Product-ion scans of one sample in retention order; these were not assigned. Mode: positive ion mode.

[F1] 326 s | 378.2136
#mz	rel. int.
97.065	1.00
99.044	0.69
101.060	0.89
113.059	0.57
115.075	0.45
123.081	0.52
141.091	0.50
142.100	0.47
165.903	0.36
185.045	0.35
231.179	0.37
262.088	0.34
360.113	0.80
360.225	0.32
360.279	0.43

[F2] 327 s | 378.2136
#mz	rel. int.
95.059	0.11
97.100	0.20
99.113	0.21
101.110	0.17
111.068	0.09
113.088	0.22
115.141	0.14
123.111	0.16
139.131	0.10
141.066	0.16
155.143	0.09
157.091	0.24
231.267	0.10
248.174	0.14
315.122	0.10
318.172	0.20
320.142	0.14
343.251	0.16
346.238	0.09
355.196	0.11
360.304	1.00
361.215	0.49

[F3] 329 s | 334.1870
#mz	rel. int.
97.083	0.39
99.115	0.20
101.075	0.39
109.059	0.19
111.085	0.12
113.114	0.29
115.098	0.26
123.097	0.13
131.046	0.12
141.150	0.17
149.056	0.28
155.091	0.20
157.101	0.14
167.174	0.23
169.107	0.27
171.113	0.50
187.173	0.10
257.221	0.08
274.141	0.11
299.265	0.20
316.225	0.39
317.168	1.00

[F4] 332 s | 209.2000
#mz	rel. int.
111.141	0.07
113.033	0.06
124.156	0.06
125.135	0.02
133.164	0.03
135.139	0.08
137.140	0.02
139.100	0.21
147.086	0.01
149.108	0.28
153.141	0.10
163.196	0.11
163.950	0.02
167.037	0.36
173.213	0.04
177.177	0.09
181.174	0.05
182.211	0.18
191.107	1.00

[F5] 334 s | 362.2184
#mz	rel. int.
97.124	0.09
99.094	0.17
101.092	0.06
111.133	0.06
113.032	0.10
115.061	0.09
123.093	0.06
141.126	0.05
157.137	0.12
195.035	0.04
232.199	0.04
260.252	0.04
271.271	0.05
285.168	0.06
288.339	0.04
299.217	0.04
302.325	0.07
303.137	0.04
327.169	0.13
343.406	0.06
344.272	0.30
345.162	1.00

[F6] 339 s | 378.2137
#mz	rel. int.
85.112	0.17
97.047	0.31
99.095	0.37
113.111	0.37
115.149	0.31
123.149	0.19
131.027	0.09
141.148	0.23
142.101	0.15
157.100	0.14
169.166	0.14
171.209	0.07
248.176	0.18
315.210	0.09
318.184	0.24
319.289	0.11
332.274	0.08
333.964	0.11
336.959	0.12
342.906	0.33
360.228	1.00
361.271	0.89

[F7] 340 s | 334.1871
#mz	rel. int.
97.018	0.44
98.985	0.20
101.066	0.42
109.036	0.21
111.057	0.19
113.059	0.20
115.120	0.33
123.071	0.14
131.111	0.09
139.077	0.11
141.121	0.13
149.064	0.23
155.160	0.12
167.039	0.20
169.112	0.34
171.054	0.45
204.193	0.09
257.175	0.16
299.191	0.14
316.294	0.27
317.119	1.00
334.191	0.63

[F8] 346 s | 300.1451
#mz	rel. int.
199.133	0.05
200.156	0.04
212.181	0.05
225.171	0.04
237.235	0.06
240.130	0.06
241.142	0.08
242.113	0.04
245.165	0.04
250.179	0.05
255.141	0.05
258.169	0.03
265.129	0.05
272.107	0.03
282.263	0.41
283.143	1.00

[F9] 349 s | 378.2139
#mz	rel. int.
97.065	0.49
99.044	1.00
101.059	0.36
113.060	0.63
141.093	0.62
142.099	0.48
199.794	0.31
206.017	0.32
352.793	0.35
360.236	0.44
360.283	0.39

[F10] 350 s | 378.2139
#mz	rel. int.
97.123	0.21
99.136	0.30
111.006	0.12
113.092	0.32
115.126	0.22
123.116	0.17
131.123	0.11
141.147	0.24
142.156	0.13
157.178	0.28
203.111	0.11
248.164	0.19
249.122	0.14
318.257	0.15
319.219	0.14
320.294	0.23
333.278	0.12
337.187	0.12
342.651	0.14
343.314	0.12
360.122	1.00
361.248	0.85

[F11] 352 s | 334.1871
#mz	rel. int.
97.116	0.41
99.082	0.31
109.119	0.36
111.128	0.18
113.029	0.34
115.099	0.30
123.081	0.14
131.071	0.20
139.100	0.10
141.095	0.10
149.045	0.29
155.156	0.10
157.078	0.14
167.135	0.18
169.136	0.31
171.197	0.38
204.180	0.20
257.062	0.14
271.202	0.09
299.230	0.27
316.222	0.46
317.209	1.00

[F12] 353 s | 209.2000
#mz	rel. int.
69.085	0.01
100.095	0.05
101.099	0.01
111.133	0.02
113.070	0.04
121.125	0.05
135.164	0.05
137.105	0.03
139.176	0.19
147.084	0.01
149.064	0.27
151.182	0.06
153.149	0.10
163.209	0.05
165.125	0.05
166.152	0.02
167.112	0.29
177.174	0.02
181.207	0.08
191.146	1.00

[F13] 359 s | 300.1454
#mz	rel. int.
169.151	0.04
199.121	0.03
200.144	0.05
212.189	0.04
226.270	0.04
237.155	0.05
238.879	0.04
240.210	0.09
241.146	0.08
264.131	0.05
265.186	0.03
272.305	0.03
282.125	0.40
283.161	1.00

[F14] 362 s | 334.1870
#mz	rel. int.
95.114	0.10
97.115	0.45
99.020	0.30
109.139	0.30
111.020	0.14
113.028	0.32
115.025	0.33
123.132	0.22
131.089	0.11
141.094	0.13
149.043	0.32
155.158	0.14
157.085	0.18
167.090	0.29
169.156	0.28
171.011	0.40
204.079	0.10
257.111	0.11
299.200	0.23
316.169	0.36
317.113	1.00
334.184	0.48

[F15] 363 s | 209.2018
#mz	rel. int.
95.121	0.04
99.087	0.02
111.146	0.02
113.153	0.07
121.131	0.06
123.153	0.04
124.123	0.10
133.072	0.03
136.117	0.01
138.126	0.03
139.141	0.25
149.097	0.32
151.182	0.11
152.087	0.28
153.113	0.12
163.199	0.12
166.210	0.03
167.204	0.30
173.174	0.06
177.126	0.06
181.129	0.09
191.134	1.00

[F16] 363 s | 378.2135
#mz	rel. int.
97.065	0.72
99.044	1.00
101.060	0.57
106.919	0.35
111.081	0.47
113.060	0.86
115.075	0.88
118.058	0.39
123.081	0.82
141.092	0.71
194.080	0.38
316.098	0.34
360.266	0.38
365.958	0.37

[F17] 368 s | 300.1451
#mz	rel. int.
113.088	0.05
123.140	0.04
211.118	0.06
223.212	0.04
225.018	0.04
237.203	0.05
240.181	0.09
241.196	0.09
254.215	0.05
264.182	0.11
265.229	0.05
282.169	0.35
283.154	1.00

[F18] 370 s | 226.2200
#mz	rel. int.
86.112	1.00
100.088	0.98
126.101	0.04
138.148	0.05
140.106	0.04
141.087	0.66
141.933	0.05
143.143	0.03
150.186	0.43
155.155	0.07
166.060	0.42
167.178	0.99
168.166	0.19
169.198	0.15
180.161	0.11
181.225	0.04
184.049	0.03
190.155	0.04
191.236	0.04
194.174	0.05
208.228	0.76
209.174	0.41

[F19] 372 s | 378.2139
#mz	rel. int.
97.065	0.82
99.044	1.00
101.060	0.43
106.911	0.26
113.060	0.69
123.082	0.75
141.093	0.44
151.818	0.23
151.948	0.26
158.075	0.24
168.180	0.23
171.028	0.25
262.050	0.38
360.258	0.42
360.291	0.39

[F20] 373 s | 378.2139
#mz	rel. int.
95.113	0.17
97.127	0.37
99.058	0.38
101.030	0.17
111.106	0.14
113.091	0.32
115.077	0.30
137.156	0.12
141.146	0.25
155.178	0.13
157.052	0.15
215.106	0.11
248.068	0.20
275.094	0.15
315.063	0.20
318.034	0.40
318.993	0.14
320.127	0.14
343.118	0.41
359.444	0.13
360.247	1.00
361.289	0.73

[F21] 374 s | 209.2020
#mz	rel. int.
109.070	0.02
111.152	0.02
113.129	0.05
123.133	0.06
124.130	0.02
125.053	0.03
133.049	0.03
135.003	0.07
137.039	0.02
139.146	0.21
147.154	0.03
149.036	0.27
151.169	0.10
153.168	0.09
163.137	0.11
165.077	0.04
166.150	0.06
167.051	0.35
177.226	0.04
181.126	0.06
191.032	1.00
192.173	0.08

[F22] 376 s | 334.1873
#mz	rel. int.
97.135	0.48
99.073	0.28
101.091	0.51
109.045	0.26
111.139	0.15
113.126	0.25
115.130	0.34
123.014	0.19
131.084	0.11
139.101	0.12
141.140	0.14
149.051	0.27
155.112	0.10
157.153	0.17
167.051	0.18
169.118	0.27
171.020	0.37
257.199	0.13
274.248	0.11
299.117	0.10
316.192	0.40
317.120	1.00

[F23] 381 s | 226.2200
#mz	rel. int.
83.090	0.04
100.134	1.00
127.134	0.05
136.143	0.03
137.096	0.02
141.118	0.60
143.140	0.02
152.144	0.05
154.175	0.06
166.097	0.45
167.164	0.64
168.211	0.25
183.221	0.02
208.102	0.42
209.198	0.16
210.036	0.09
212.061	0.09

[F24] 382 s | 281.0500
#mz	rel. int.
109.069	0.01
123.135	0.02
137.114	0.01
151.113	0.01
153.151	0.01
167.033	0.01
168.157	0.02
169.170	0.02
181.208	0.01
193.092	0.02
205.106	0.01
207.146	0.02
219.139	0.01
221.108	0.04
223.117	0.03
235.117	0.03
237.159	0.01
239.203	0.02
245.157	0.03
263.121	0.18
264.330	0.01
281.046	1.00

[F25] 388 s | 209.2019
#mz	rel. int.
69.100	0.01
100.127	0.10
107.146	0.02
110.081	0.02
113.151	0.08
121.085	0.11
123.113	0.03
125.056	0.01
133.094	0.02
139.128	0.18
149.045	0.45
151.154	0.12
163.174	0.08
167.111	0.38
168.197	0.03
177.131	0.04
179.154	0.01
181.188	0.06
191.147	1.00
192.249	0.10

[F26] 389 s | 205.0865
#mz	rel. int.
87.079	0.01
97.102	0.03
99.092	0.03
109.135	0.11
117.085	0.05
119.153	0.02
123.106	0.02
133.048	0.02
135.141	0.15
137.049	0.02
145.026	0.10
148.013	0.02
149.009	1.00
159.153	0.15
161.124	0.09
163.009	0.48
177.206	0.49
187.110	0.57
202.067	0.01

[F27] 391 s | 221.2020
#mz	rel. int.
95.109	0.02
99.090	0.03
109.084	0.06
111.121	0.08
113.011	0.05
121.093	0.03
123.083	0.05
125.144	0.04
133.167	0.03
147.127	0.07
151.126	0.05
155.090	0.02
161.196	0.19
161.991	0.02
163.157	0.15
165.025	0.04
175.194	0.22
177.146	0.05
179.212	0.16
193.148	0.12
203.104	1.00
204.213	0.10

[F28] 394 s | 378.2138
#mz	rel. int.
97.065	1.00
99.044	0.84
102.917	0.31
106.131	0.31
109.102	0.41
113.060	0.59
115.075	0.55
123.080	0.54
141.091	0.67
142.099	0.45
226.781	0.35

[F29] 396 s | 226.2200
#mz	rel. int.
100.104	1.00
101.051	0.03
124.157	0.03
126.145	0.05
127.067	0.06
128.089	0.04
136.109	0.05
138.134	0.04
141.160	0.47
145.039	0.02
152.190	0.07
167.185	0.69
180.162	0.15
191.188	0.02
194.214	0.10
198.174	0.03
208.226	0.55
209.080	0.19

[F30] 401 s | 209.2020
#mz	rel. int.
99.059	0.02
109.116	0.05
111.086	0.02
121.091	0.04
123.128	0.02
124.168	0.05
125.159	0.02
127.127	0.02
133.088	0.02
137.118	0.03
139.110	0.18
149.051	0.28
151.145	0.07
152.135	0.11
153.162	0.08
165.159	0.03
167.093	0.18
173.223	0.02
181.204	0.04
191.105	1.00
192.219	0.08
207.025	0.01

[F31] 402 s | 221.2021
#mz	rel. int.
109.127	0.06
123.159	0.07
125.165	0.06
147.106	0.04
151.163	0.08
155.200	0.04
161.209	0.16
161.932	0.02
163.110	0.18
164.164	0.04
165.212	0.11
175.160	0.22
177.117	0.04
179.185	0.22
191.016	0.02
193.105	0.14
203.176	1.00
204.080	0.08

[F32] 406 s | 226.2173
#mz	rel. int.
72.080	0.12
86.104	1.00
100.108	0.98
104.998	0.03
122.141	0.03
123.077	0.13
136.116	0.04
141.182	0.65
144.095	0.03
150.196	0.32
155.113	0.09
163.896	0.03
166.142	0.57
167.172	0.88
168.177	0.21
180.125	0.08
184.186	0.03
194.039	0.05
208.226	0.64
209.196	0.17

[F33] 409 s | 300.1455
#mz	rel. int.
101.113	0.04
194.135	0.05
211.132	0.08
212.109	0.08
225.144	0.06
237.197	0.06
241.173	0.09
242.144	0.07
254.236	0.12
265.180	0.04
282.276	0.42
283.116	1.00

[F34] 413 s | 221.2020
#mz	rel. int.
81.114	0.02
113.112	0.03
121.143	0.06
122.028	0.04
127.105	0.03
137.142	0.04
149.153	0.05
161.161	0.11
162.074	0.03
163.119	0.26
165.122	0.08
175.141	0.21
177.119	0.06
179.057	0.14
193.192	0.16
203.101	1.00
204.136	0.14

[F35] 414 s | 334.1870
#mz	rel. int.
97.038	0.36
99.038	0.21
101.071	0.34
109.035	0.23
111.100	0.10
113.127	0.24
115.091	0.22
123.138	0.16
131.158	0.15
137.102	0.09
141.119	0.12
148.974	0.24
155.189	0.09
157.136	0.14
167.134	0.22
169.079	0.20
171.136	0.41
204.190	0.12
257.151	0.09
299.165	0.17
316.188	0.34
317.104	1.00

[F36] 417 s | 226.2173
#mz	rel. int.
123.152	0.17
141.113	0.80
152.110	0.05
155.186	0.05
165.172	0.07
167.161	1.00
169.208	0.18
180.217	0.15
182.041	0.04
208.231	0.53
209.226	0.14

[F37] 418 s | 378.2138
#mz	rel. int.
97.065	1.00
98.074	0.42
99.044	0.87
100.897	0.37
113.061	0.38
115.076	0.82
121.098	0.40
123.080	0.53
133.879	0.54
186.228	0.43
273.169	0.44
320.200	0.46
360.111	0.53
360.251	0.36

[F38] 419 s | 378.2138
#mz	rel. int.
97.036	0.05
99.047	0.13
109.130	0.05
113.032	0.07
115.073	0.08
122.956	0.11
141.149	0.11
142.147	0.05
157.102	0.09
208.247	0.03
248.239	0.10
251.191	0.08
279.158	0.03
318.053	0.12
319.175	0.05
332.272	0.04
334.137	0.03
342.991	0.14
360.300	0.45
361.269	0.26
362.045	0.03
378.218	1.00

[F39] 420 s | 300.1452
#mz	rel. int.
212.121	0.07
224.854	0.06
237.039	0.05
240.143	0.11
241.105	0.07
254.175	0.08
258.187	0.08
259.065	0.05
265.272	0.09
268.277	0.05
270.143	0.04
282.264	0.56
283.237	1.00

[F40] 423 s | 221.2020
#mz	rel. int.
106.943	0.02
125.067	0.11
137.133	0.03
149.101	0.02
150.979	0.02
161.187	0.21
162.037	0.07
163.212	0.18
165.120	0.16
175.121	0.23
179.096	0.14
180.203	0.04
185.094	0.05
189.242	0.03
203.224	1.00
204.181	0.11

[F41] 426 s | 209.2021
#mz	rel. int.
99.023	0.03
100.137	0.10
113.021	0.05
137.168	0.03
139.120	0.16
149.048	0.36
151.138	0.14
153.180	0.11
165.192	0.03
167.052	0.39
173.116	0.03
191.163	1.00

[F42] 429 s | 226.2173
#mz	rel. int.
69.017	0.07
86.122	1.00
100.089	0.95
123.166	0.16
136.181	0.04
143.181	0.05
148.188	0.03
150.102	0.30
166.158	0.66
169.200	0.08
183.104	0.02
184.213	0.10
208.237	0.80
209.207	0.18
210.016	0.03

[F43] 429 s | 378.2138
#mz	rel. int.
97.065	0.92
99.044	0.57
109.842	0.40
113.059	0.69
115.076	0.50
123.081	1.00
227.157	0.33
261.044	0.43
264.087	0.39
280.058	0.55
280.804	0.46
319.196	0.40
351.068	0.34
356.161	0.43
357.069	0.39
360.178	0.45
360.283	0.52

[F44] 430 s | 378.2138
#mz	rel. int.
97.046	0.21
99.048	0.18
101.111	0.13
111.057	0.14
113.130	0.18
115.115	0.20
123.082	0.24
141.070	0.11
157.107	0.15
195.101	0.13
196.239	0.12
219.265	0.09
248.169	0.10
292.982	0.13
318.288	0.21
319.242	0.12
320.207	0.18
325.245	0.10
343.222	0.20
346.285	0.08
360.253	1.00
361.175	0.64

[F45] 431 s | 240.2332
#mz	rel. int.
86.123	0.11
100.116	1.00
110.075	0.04
141.132	0.23
152.197	0.03
169.203	0.04
178.212	0.03
180.194	0.08
181.210	0.55
198.218	0.06
208.126	0.04
222.198	0.36
223.275	0.22

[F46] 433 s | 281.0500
#mz	rel. int.
123.157	0.11
137.163	0.04
151.098	0.05
153.124	0.05
180.185	0.04
181.136	0.09
182.129	0.04
193.168	0.11
203.242	0.04
207.027	0.13
217.240	0.05
219.132	0.04
221.115	0.18
223.111	0.11
235.200	0.21
237.062	0.05
239.112	0.07
245.175	0.15
253.178	0.05
263.180	1.00
264.243	0.06
267.066	0.05

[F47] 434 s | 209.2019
#mz	rel. int.
99.093	0.02
111.152	0.03
113.028	0.05
118.939	0.01
123.153	0.05
125.073	0.03
130.991	0.01
133.066	0.03
135.090	0.06
139.147	0.22
149.057	0.33
152.195	0.23
153.133	0.11
163.163	0.10
165.216	0.02
167.131	0.36
168.084	0.02
173.171	0.06
182.203	0.43
191.088	1.00
192.171	0.09
193.033	0.01

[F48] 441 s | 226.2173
#mz	rel. int.
72.078	0.02
101.110	0.01
122.062	0.01
129.119	0.01
138.171	0.01
141.034	0.15
141.843	0.01
150.093	0.06
152.193	0.01
166.171	0.12
167.150	0.19
169.189	0.03
180.174	0.02
192.141	0.01
194.085	0.01
208.186	0.10
210.173	0.04
226.220	1.00

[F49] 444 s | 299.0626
#mz	rel. int.
97.107	0.03
123.072	0.02
131.112	0.03
155.125	0.02
165.208	0.01
193.140	0.02
199.176	0.04
209.181	0.02
211.263	0.04
225.052	0.03
235.292	0.02
239.159	0.10
241.125	0.05
253.223	0.09
255.156	0.02
257.140	0.03
263.206	0.04
271.266	0.02
281.131	0.34
282.219	0.04
283.075	1.00
285.196	0.02

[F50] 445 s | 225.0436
#mz	rel. int.
96.941	0.03
100.112	0.05
105.034	0.06
111.080	0.04
123.081	0.07
126.092	0.09
137.097	0.04
143.119	0.04
153.131	0.03
165.099	0.16
166.159	0.34
166.958	0.28
179.108	0.05
183.902	0.03
207.032	0.04
207.104	0.04
209.030	1.00
211.008	0.17

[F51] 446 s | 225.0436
#mz	rel. int.
109.131	0.02
115.024	0.02
125.076	0.04
126.102	0.06
140.133	0.03
143.150	0.05
153.146	0.05
165.169	0.21
166.158	0.22
167.028	0.04
168.922	0.02
179.195	0.15
181.093	0.02
183.070	0.05
189.228	0.06
193.244	0.04
195.181	0.03
197.072	0.08
207.098	0.57
208.102	0.05
209.051	1.00
210.963	0.11

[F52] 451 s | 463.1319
#mz	rel. int.
191.208	0.05
291.315	0.05
293.112	0.06
305.234	0.05
349.236	0.05
363.266	0.06
365.036	0.06
375.333	0.09
399.488	0.05
401.409	0.05
403.157	0.26
405.290	0.29
407.191	0.05
417.397	0.06
419.288	0.11
427.286	0.13
428.327	0.06
435.757	0.05
444.267	0.15
445.276	1.00
446.214	0.32
454.864	0.05

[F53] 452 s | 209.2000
#mz	rel. int.
111.129	0.02
113.018	0.10
121.117	0.05
123.135	0.03
124.153	0.06
137.141	0.02
138.177	0.02
139.135	0.28
149.167	0.32
151.152	0.14
152.181	0.19
153.202	0.13
165.149	0.02
167.087	0.38
173.183	0.08
177.159	0.04
181.174	0.06
191.139	1.00
206.145	0.02

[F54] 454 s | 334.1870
#mz	rel. int.
99.137	0.20
101.031	0.49
109.133	0.28
111.104	0.15
113.023	0.36
115.084	0.27
123.078	0.12
125.048	0.12
131.146	0.12
139.086	0.11
149.073	0.18
155.193	0.11
157.187	0.20
167.091	0.27
169.206	0.18
171.165	0.44
204.200	0.14
271.148	0.14
274.281	0.12
299.104	0.23
316.224	0.31
317.185	1.00

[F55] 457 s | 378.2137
#mz	rel. int.
97.065	0.92
99.044	1.00
100.009	0.44
113.059	0.53
115.075	0.51
121.155	0.42
280.057	0.55
318.212	0.53
360.108	0.73
360.210	0.46
360.288	0.66

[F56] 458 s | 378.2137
#mz	rel. int.
97.128	0.25
99.048	0.44
101.119	0.21
111.061	0.15
113.092	0.17
137.099	0.14
141.148	0.13
142.085	0.10
157.192	0.13
195.174	0.22
248.150	0.16
273.254	0.11
280.341	0.13
315.150	0.17
316.252	0.11
318.168	0.24
319.167	0.15
320.099	0.12
334.307	0.13
343.241	0.20
360.394	0.78
361.277	1.00

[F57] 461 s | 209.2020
#mz	rel. int.
83.085	0.02
111.123	0.03
113.071	0.03
124.161	0.10
127.027	0.02
133.109	0.03
135.157	0.08
137.977	0.02
139.137	0.30
145.027	0.01
149.052	0.27
151.103	0.20
153.166	0.19
163.173	0.07
165.140	0.04
167.102	0.30
173.169	0.03
177.165	0.04
181.231	0.06
182.235	0.42
191.134	1.00
192.190	0.11

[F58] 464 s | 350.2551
#mz	rel. int.
115.097	0.04
143.159	0.05
144.100	0.05
159.134	0.01
171.105	1.00
189.028	0.02
205.071	0.01
217.265	0.02
218.126	0.88
273.178	0.01
291.245	0.01
315.273	0.01
331.161	0.01
332.262	0.07
333.162	0.06

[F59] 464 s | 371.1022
#mz	rel. int.
91.058	0.02
149.045	0.05
267.000	0.53
268.980	0.04
281.052	0.08
285.011	1.00
299.063	0.06
339.039	0.04
355.071	0.83

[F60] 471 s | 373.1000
#mz	rel. int.
118.034	0.01
267.000	0.05
267.999	0.03
268.997	0.23
270.977	0.02
285.010	0.08
286.011	0.08
287.008	0.49
309.229	0.01
341.033	0.03
354.259	0.01
357.069	1.00

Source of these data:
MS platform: LTQ Velos ETD
This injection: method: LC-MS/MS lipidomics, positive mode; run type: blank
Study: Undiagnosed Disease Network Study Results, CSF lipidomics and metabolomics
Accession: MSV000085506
